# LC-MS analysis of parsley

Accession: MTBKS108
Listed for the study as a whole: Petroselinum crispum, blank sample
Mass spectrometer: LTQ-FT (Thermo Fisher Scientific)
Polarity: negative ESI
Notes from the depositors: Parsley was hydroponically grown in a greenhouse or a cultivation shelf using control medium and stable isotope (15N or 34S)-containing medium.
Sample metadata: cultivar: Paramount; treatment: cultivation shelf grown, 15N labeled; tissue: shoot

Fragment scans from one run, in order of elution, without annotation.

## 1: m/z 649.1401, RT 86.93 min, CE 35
337.4050	6
344.2908	4
395.7394	10
409.9505	4
417.1633	5
471.5512	2
479.4836	3
498.3837	2
577.3303	3
588.7737	4
602.3886	11
603.6804	2
605.2768	100
622.0368	3
627.0872	7
630.6497	25
631.4119	18
633.8074	6

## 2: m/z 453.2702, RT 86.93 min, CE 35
255.2778	6
407.3430	100
434.9921	6

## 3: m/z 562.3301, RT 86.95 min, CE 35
269.1328	100
280.3469	13
311.0729	6
413.0947	2
431.2429	23
515.4482	4
516.2621	27
542.2549	3
544.3312	9

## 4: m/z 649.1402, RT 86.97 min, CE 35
297.1495	3
328.0272	4
357.9818	4
368.2223	3
385.0457	4
437.0287	9
446.7757	3
465.2942	3
539.5822	3
570.5518	4
579.2921	4
586.7010	5
593.8248	5
603.1425	24
605.2284	100
605.9323	6
619.0112	4
630.8495	26

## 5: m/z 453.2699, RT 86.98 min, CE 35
255.3117	5
407.3575	100
435.2319	6

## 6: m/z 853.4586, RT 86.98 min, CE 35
481.3759	40
485.9238	34
522.7315	81
523.6525	34
557.6422	38
568.1324	44
605.4948	49
735.3983	42
766.3547	60
784.7496	100
789.1729	50
797.6091	49
808.7014	43
809.8209	75
816.9120	49
821.1392	49
834.5505	88
835.4029	42

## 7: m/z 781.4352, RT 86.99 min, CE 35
349.3866	47
371.0746	52
432.7320	33
439.4013	40
500.4637	47
543.3641	27
563.4088	33
689.0617	33
691.7414	31
709.8574	44
719.1218	25
735.6191	93
737.5063	70
749.1512	22
761.3475	64
763.0076	100
763.7755	82
766.6755	35

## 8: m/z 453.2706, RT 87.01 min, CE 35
255.3855	6
407.4184	100
435.1560	6

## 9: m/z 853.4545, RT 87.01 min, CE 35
367.2646	11
541.1745	14
587.8544	81
654.9887	22
662.9304	46
694.6462	35
757.8103	16
778.5613	13
785.0135	34
806.2653	54
807.2747	59
807.8804	17
809.1871	100
809.8162	91
816.4872	49
817.7147	33
834.5092	94
836.8088	26

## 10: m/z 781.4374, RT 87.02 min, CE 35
297.2608	19
369.1335	14
470.5038	13
496.2459	41
502.9930	34
578.9232	21
595.0760	18
610.5397	17
696.8229	28
735.1867	100
737.9059	32
745.5482	16
753.0222	16
753.6310	16
756.2503	18
762.4598	47
763.3709	48
764.4805	37

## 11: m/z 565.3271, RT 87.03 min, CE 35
269.0720	6
270.7209	5
505.4112	100
519.4496	4
547.3184	22
548.0281	2

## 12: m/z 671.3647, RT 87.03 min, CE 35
249.2173	89
263.2023	15
279.3338	16
285.1755	13
299.2951	17
377.1335	78
411.2617	12
501.0033	21
521.0542	11
523.5759	30
543.7818	15
553.4700	13
589.5095	11
613.0132	18
624.9208	57
627.3944	69
635.2574	17
653.4238	100

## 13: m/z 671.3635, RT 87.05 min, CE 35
249.1815	92
263.2057	20
285.1759	14
341.2696	23
377.2060	73
393.3098	35
395.4521	18
461.4875	32
518.0693	34
540.4911	13
549.4634	43
553.7994	34
559.8223	22
587.0070	33
624.9505	39
625.6063	28
627.2860	67
653.0870	100

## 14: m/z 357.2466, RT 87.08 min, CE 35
185.1176	3
187.1062	3
201.1499	2
229.1417	6
243.1689	2
255.2896	4
257.0153	2
269.3361	2
271.2431	8
285.3331	9
297.3260	10
301.2487	3
313.1722	4
315.0853	3
321.2645	3
323.3100	8
339.3330	100
341.3794	13

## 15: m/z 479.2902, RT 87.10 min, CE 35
197.0990	3
281.3432	100
433.3350	2
461.1594	4

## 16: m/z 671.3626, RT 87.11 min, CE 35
245.0664	38
249.2632	96
251.1385	25
263.2538	31
281.1649	31
291.2762	22
393.2291	34
491.4009	27
499.0715	47
538.4666	23
543.1935	84
576.5496	57
584.1644	29
589.2830	22
625.1971	41
627.4602	100
653.2221	73
654.2635	40

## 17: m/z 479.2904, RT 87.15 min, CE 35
281.2929	100
433.2152	2
435.3244	3
461.5307	2

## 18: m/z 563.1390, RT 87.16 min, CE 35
269.1102	100
311.0277	2
431.2529	31
443.0732	5

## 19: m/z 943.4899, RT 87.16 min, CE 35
292.9976	17
397.0588	37
597.8112	28
619.2994	19
675.2403	29
701.5622	27
745.4597	23
821.3742	74
858.8619	11
859.6180	17
863.4913	15
869.0359	14
875.4824	30
879.5598	29
895.9757	75
897.6724	93
908.0223	13
924.7061	100

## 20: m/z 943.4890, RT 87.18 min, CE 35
515.3003	20
555.7489	11
614.6395	28
619.5229	17
676.2709	25
685.3006	17
771.5390	22
773.1792	44
787.2912	11
790.8515	16
872.1376	32
882.1230	11
896.8538	53
897.7825	99
898.7352	48
924.8997	21
933.4837	18
936.8956	100

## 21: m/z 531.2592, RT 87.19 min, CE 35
160.8795	8
230.9483	14
243.7879	10
253.0522	7
280.8380	49
285.0715	24
295.3029	13
433.1418	11
453.5094	9
483.1119	13
485.0839	19
487.2725	11
495.2001	15
496.3223	100
503.4940	9
504.3260	19
513.2917	12
514.3412	8

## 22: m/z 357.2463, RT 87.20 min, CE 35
171.1740	2
199.2460	2
201.2104	3
215.2101	5
241.1789	3
243.2841	3
255.2494	3
257.2258	5
271.3342	6
273.3292	3
283.2643	3
297.3234	6
311.1663	2
313.1745	4
315.3839	3
323.3521	8
339.2766	100
341.3379	9

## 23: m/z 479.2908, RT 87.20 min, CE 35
197.1649	5
281.3523	100
393.1061	5
433.3934	10
435.4398	5
461.2254	9
462.4995	2

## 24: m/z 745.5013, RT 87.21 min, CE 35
255.2520	34
279.3187	100
297.0441	11
415.3052	19
437.0908	4
483.4771	15
489.4691	11
507.2833	11
509.3038	30
515.3318	5
606.9409	4
613.4148	3
681.1133	62
683.3685	6
699.3987	4
701.4805	28
709.3364	4
727.8939	14

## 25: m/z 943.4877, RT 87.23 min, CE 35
489.5635	17
523.0710	16
641.3117	9
731.5164	24
897.2367	63
897.8997	30
925.1425	100
925.8055	21
934.9727	35

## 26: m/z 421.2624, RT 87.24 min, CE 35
171.1681	8
201.1916	6
204.0478	6
293.1100	6
317.1801	6
321.2804	15
339.2604	79
341.3781	16
352.8583	11
353.9396	11
357.3958	100
375.0156	77
375.6960	6
385.1919	8
387.1151	5
393.2794	13
403.3182	71
404.8052	6

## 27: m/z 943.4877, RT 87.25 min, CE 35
379.2891	21
503.4473	22
553.2686	9
579.1669	21
739.9316	7
848.3798	16
850.2006	16
864.5782	30
866.5856	18
898.3154	100
908.7525	24
927.1638	18
936.1943	23

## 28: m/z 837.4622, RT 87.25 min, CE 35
385.2522	16
455.2932	20
554.7689	42
576.5602	13
581.0947	14
595.5944	14
615.4611	23
667.4220	13
691.7388	14
706.3492	25
737.5420	20
778.7027	35
782.9385	48
790.9695	76
791.6880	51
793.3441	100
809.1862	12
819.7973	13

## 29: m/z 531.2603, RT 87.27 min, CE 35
242.7801	48
270.9545	30
347.4061	30
369.0967	32
389.0766	30
431.5245	100
441.5060	34
468.3394	35
470.9275	41
473.2781	51
485.2295	51
487.4030	99
488.1365	41
494.2971	34
499.4356	33
512.9667	33
513.6817	28
514.3745	32

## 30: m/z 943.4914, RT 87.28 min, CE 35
550.4193	4
595.6147	17
609.3479	22
676.6275	9
806.4179	20
825.9662	5
857.8072	5
860.1467	41
876.0537	4
897.5424	17
898.3800	100
900.1303	13
901.2818	3
908.6979	14
913.5967	4
926.3876	31

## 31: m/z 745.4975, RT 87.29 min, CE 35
253.0219	6
255.3149	89
279.2948	100
391.3087	6
415.1760	15
463.3646	6
465.4370	5
483.2292	9
507.2329	10
509.3735	36
613.4443	13
667.2903	8
681.0495	34
691.8417	12
699.0319	37
700.7864	9
707.6633	5
727.4579	21

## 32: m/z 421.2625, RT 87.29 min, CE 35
253.9866	9
321.2638	10
323.3645	15
325.2397	100
339.2875	60
341.3057	25
357.2745	83
359.2676	18
361.4404	14
365.3617	14
375.1485	99
376.0615	19
376.9774	25
385.2162	11
397.8635	10
403.1920	39
405.2212	17
415.1371	11

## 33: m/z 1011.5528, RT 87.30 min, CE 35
593.5128	17
668.7321	8
676.6716	8
678.7262	18
679.8124	100
680.6470	31
697.1260	8
795.2593	22
813.4429	10
846.8162	8
864.3862	6
919.0872	9
926.2866	19
931.7395	19
937.8256	11
943.3431	19
979.0962	13
993.3394	63

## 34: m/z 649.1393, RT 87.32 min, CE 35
297.3094	3
331.0224	3
425.4590	3
565.2979	18
573.4003	3
581.7054	5
602.0433	10
603.9493	3
605.2607	100
608.3398	3
613.0659	4
615.2792	2
620.4901	4
626.4288	7
628.3029	3
631.0812	23
631.7182	3
649.1439	4

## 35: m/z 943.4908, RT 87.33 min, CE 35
362.2515	13
396.9855	14
496.2282	13
505.5143	10
613.6475	13
676.4016	17
695.4682	18
705.8925	26
774.8474	12
796.2728	32
840.4675	24
869.6967	12
874.7214	15
898.3563	100
908.3156	26
915.5538	19
925.3548	31
926.4323	57

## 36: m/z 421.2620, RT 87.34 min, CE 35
307.1414	5
321.3132	10
325.2887	28
335.0283	4
339.4131	45
341.3321	5
343.2658	6
351.4053	8
353.0783	7
357.2611	100
374.7755	53
375.4371	24
377.4245	17
383.0613	7
389.3105	5
391.3133	6
402.7442	17
403.4823	53

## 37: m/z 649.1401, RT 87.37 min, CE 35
301.1043	4
325.3978	2
348.9834	4
385.3605	5
502.1284	2
565.2708	3
573.4656	8
589.5807	5
597.5740	5
602.6388	4
603.3298	9
605.2470	100
606.6002	8
620.5234	4
630.5549	8
631.2921	17
636.0014	3
641.3704	3

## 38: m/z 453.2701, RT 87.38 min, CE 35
255.4273	5
407.3728	100
435.0018	6

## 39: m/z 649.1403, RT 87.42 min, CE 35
320.2568	5
353.4383	2
360.3325	4
399.4567	5
516.2213	3
533.7963	3
537.0608	3
565.4613	6
581.3321	3
603.1584	13
605.3303	100
621.1896	7
628.1773	4
628.8088	5
630.9645	15
631.7187	4

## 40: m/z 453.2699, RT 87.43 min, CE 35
407.3589	100
435.0565	6

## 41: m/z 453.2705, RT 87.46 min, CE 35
255.2733	5
407.3266	100
435.0856	3

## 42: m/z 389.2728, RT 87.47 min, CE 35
337.2723	4
345.2562	100
347.0150	3
349.1347	2
371.4257	3
373.3868	36
375.2735	9

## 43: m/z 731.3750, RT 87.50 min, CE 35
245.1753	14
253.1776	24
277.2716	100
319.1733	32
429.4620	11
443.1525	10
499.4256	67
513.1546	18
522.7308	9
531.0532	19
627.1199	10
668.3745	10
687.2645	45
695.6365	43
703.7222	9
713.1853	57
713.9576	20
714.6154	14

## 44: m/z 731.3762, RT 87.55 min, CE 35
253.2849	17
263.1564	39
350.7334	18
430.9507	14
435.1926	35
480.2197	20
499.2607	80
561.6453	13
650.1212	14
662.8979	18
667.3846	13
686.6938	36
687.6638	12
688.7311	17
693.5703	23
695.2923	43
696.1801	41
713.6438	100

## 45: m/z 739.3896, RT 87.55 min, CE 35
249.2415	7
609.6453	4
615.4906	3
632.3361	2
654.7380	2
667.5803	10
673.6601	3
675.7513	2
693.4807	100
694.3369	2

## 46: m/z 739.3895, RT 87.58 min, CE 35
249.0924	5
395.4078	2
461.3560	7
605.2089	4
631.4749	5
693.3585	100
694.1006	3
695.3408	2
721.4067	11

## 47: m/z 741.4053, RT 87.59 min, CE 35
277.2073	54
279.3271	12
372.7866	17
376.4575	13
412.4517	34
413.3305	21
447.2143	12
465.1810	15
506.1596	16
507.3304	100
529.6995	12
557.7734	14
669.2847	19
671.2191	11
679.2586	12
687.7410	12
697.3098	59
736.9973	19

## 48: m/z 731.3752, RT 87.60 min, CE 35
245.2031	8
277.2679	100
434.9765	11
481.2747	20
499.5367	30
513.1810	38
549.4820	8
575.0407	11
581.6880	8
610.8986	10
647.0859	11
649.7740	14
685.4779	21
687.4688	15
693.6465	13
695.2173	11
713.2369	10
721.6156	13

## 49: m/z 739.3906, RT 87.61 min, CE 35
443.3201	3
461.4136	11
585.4059	5
619.8863	3
648.3079	3
655.1508	4
693.4856	100
703.2211	2
720.6788	3
721.5528	4
722.5424	3

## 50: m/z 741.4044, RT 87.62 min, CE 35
269.2980	11
277.2936	61
279.2581	30
307.0031	7
412.2981	8
421.4057	12
465.3459	33
466.7080	13
507.2989	100
607.4940	7
625.6122	8
626.9998	12
683.4921	25
689.9815	30
697.5955	18
707.0656	10
707.7289	8
725.5565	41

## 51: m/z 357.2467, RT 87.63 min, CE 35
170.9163	3
173.1128	5
187.0746	3
201.0876	3
215.1533	3
217.2379	2
229.1111	6
241.2287	4
243.1806	4
257.2660	3
269.1931	4
271.2886	6
285.2762	10
315.3323	3
321.2206	3
323.3123	5
339.2890	100
341.3249	16

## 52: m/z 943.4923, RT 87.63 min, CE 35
391.0021	35
433.3389	38
495.7665	16
569.0701	22
613.2554	50
699.4053	26
732.5171	33
758.8905	12
821.2379	19
843.6098	57
845.6380	64
879.4128	24
881.4420	25
899.6887	100
921.2130	34
921.9412	12
925.2383	35
926.2292	40

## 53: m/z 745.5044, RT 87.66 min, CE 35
361.2609	13
391.3787	4
403.2689	9
414.5099	22
415.2949	20
430.3749	9
465.2411	8
483.4803	10
489.3805	22
507.3111	22
509.4766	69
533.5786	6
597.7195	4
663.5740	10
681.0666	100
699.1911	13
701.1681	44
727.6407	71

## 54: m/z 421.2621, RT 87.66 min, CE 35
171.1899	13
281.2518	9
312.3119	8
317.1910	18
321.1715	42
333.2359	11
339.3686	65
343.1828	12
353.3114	31
357.2953	100
359.3075	11
361.1668	9
375.0761	44
377.1964	20
378.2461	12
385.3610	11
403.2545	99
417.3584	8

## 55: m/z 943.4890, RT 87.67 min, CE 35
489.3387	15
647.2737	70
717.4576	17
759.3762	57
783.0436	63
829.4818	26
833.0566	39
859.4149	38
897.2227	100
898.6794	21
925.0523	94
925.8028	14
926.6904	56
927.4086	62

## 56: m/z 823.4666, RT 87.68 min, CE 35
405.2976	2
415.3707	3
545.1371	8
567.3657	22
585.3151	100
643.6287	7
653.7221	2
661.4457	4
749.2833	3
777.3652	3
786.6269	5
787.3143	3
804.4778	3
805.6511	16

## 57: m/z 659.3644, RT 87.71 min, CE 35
276.9337	5
281.3315	5
289.0770	7
303.2490	10
521.4750	7
546.3605	4
561.3846	6
571.1043	6
573.1400	6
583.4621	9
591.4224	5
613.2420	100
614.9099	13
615.5347	9
623.5291	16
639.5908	5
641.4357	37
642.3244	10

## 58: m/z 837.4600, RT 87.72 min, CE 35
344.1512	9
365.3380	30
523.2720	9
581.2764	10
635.0233	12
660.8803	11
704.2635	12
716.8924	16
727.4092	12
750.3885	11
767.6930	10
778.9504	42
790.6658	100
791.5975	40
799.6705	11
800.7164	17
817.2424	10
819.6224	28

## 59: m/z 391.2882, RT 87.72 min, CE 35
299.3333	3
317.1379	3
321.0317	3
327.2226	7
337.0732	10
345.2816	100
347.4122	4
371.8161	2
373.3239	37

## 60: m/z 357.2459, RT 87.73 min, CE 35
185.1323	2
198.9621	2
201.1140	4
215.0362	3
241.1229	5
243.1398	4
255.2222	4
257.2921	3
285.3585	4
297.2497	4
299.2758	3
311.3258	3
313.2581	7
315.2059	6
323.2971	11
339.2964	100
341.3226	16

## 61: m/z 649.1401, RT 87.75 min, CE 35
277.2289	6
285.0119	2
323.1495	2
339.1632	7
353.2926	2
423.2913	7
564.3876	6
587.7967	3
594.6799	2
602.7847	3
605.2565	100
630.2983	5
631.2040	10
631.8077	5

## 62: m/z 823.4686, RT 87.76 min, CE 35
397.1921	2
405.2917	4
415.2038	3
527.0308	2
548.9794	3
567.4147	41
585.3860	100
586.6703	3
643.3329	3
661.2608	4
767.0504	2
777.1685	3
779.7889	2
805.4975	12

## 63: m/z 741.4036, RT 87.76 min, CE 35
255.2303	24
415.8289	16
445.3605	19
464.0162	14
465.9750	51
483.5128	16
487.4377	27
495.4262	26
505.5391	91
509.4390	23
526.9095	22
562.1558	17
651.5526	27
668.1732	23
694.8408	100
695.6862	87
697.5389	77
723.5090	39

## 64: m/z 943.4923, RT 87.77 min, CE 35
544.2410	11
573.3045	41
791.2504	11
809.4877	10
815.2101	28
853.5331	36
857.2396	26
879.2047	65
881.5431	12
896.8056	28
897.5811	100
898.9184	36
899.5405	12
906.8727	92
907.7191	32
909.5842	30
915.6246	11
925.2916	66

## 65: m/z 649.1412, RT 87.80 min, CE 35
295.2316	6
451.4327	3
502.7463	6
523.6027	15
573.4344	5
575.1691	3
585.2671	3
586.0378	3
587.4363	3
602.8524	11
603.6830	3
605.2095	100
605.8453	6
614.0623	6
625.5121	5
630.1696	6
631.1397	9
632.1130	4

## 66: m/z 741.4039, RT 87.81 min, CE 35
283.0658	43
353.2955	27
399.2229	33
453.3897	19
465.5405	24
505.4857	33
509.4270	16
601.0504	19
634.9060	18
695.2632	100
696.9433	24
698.7360	33
703.0794	19
705.0095	28
720.3588	25
722.2143	30
723.1924	42
732.6006	50

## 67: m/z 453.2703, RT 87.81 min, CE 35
407.3313	100
435.0684	8

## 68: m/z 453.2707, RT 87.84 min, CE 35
407.4066	100
435.1438	3

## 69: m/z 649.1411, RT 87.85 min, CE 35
295.3537	3
447.2471	2
479.4022	6
519.4887	3
533.3694	2
544.4048	3
565.0790	3
575.4616	3
594.6115	4
602.2519	4
603.2941	6
605.2883	100
613.2006	9
615.3843	3
630.5579	13
631.3104	7
647.3460	2

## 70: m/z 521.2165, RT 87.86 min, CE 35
164.0235	14
176.0122	18
191.0234	27
209.0584	30
213.2444	8
235.1127	55
270.3071	9
285.3007	48
433.4286	100
465.3056	8
467.3534	10
475.2333	14
476.4808	8
477.4446	27
478.3956	10
502.6729	28
503.4388	35
505.5567	10

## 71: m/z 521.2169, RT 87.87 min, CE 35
176.0265	18
190.9695	48
209.1513	14
213.1254	10
235.0631	97
266.9147	10
270.2577	25
284.0860	34
285.1219	83
407.3532	15
431.4669	14
433.3434	100
475.2734	18
476.5033	11
477.3694	23
502.5529	39
503.4990	32
504.4854	9

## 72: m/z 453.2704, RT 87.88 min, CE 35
407.3509	100
435.1938	4

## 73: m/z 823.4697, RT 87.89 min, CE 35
262.0575	4
397.2891	7
406.2258	4
415.1491	5
423.3143	4
431.1171	4
454.0292	3
494.3802	7
550.0425	6
567.3045	63
568.3976	20
585.4051	100
586.4340	55
643.5373	10
728.6707	5
777.7958	6
805.4809	6
806.5256	10

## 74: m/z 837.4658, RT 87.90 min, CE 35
269.0751	5
289.2999	8
471.5357	14
483.8384	18
556.1630	7
611.4467	9
615.4694	11
667.6706	6
722.8668	9
751.3176	21
773.1445	9
790.5215	28
791.6425	100
794.5743	12
801.5190	15
805.3896	17
818.4835	30
819.5286	15
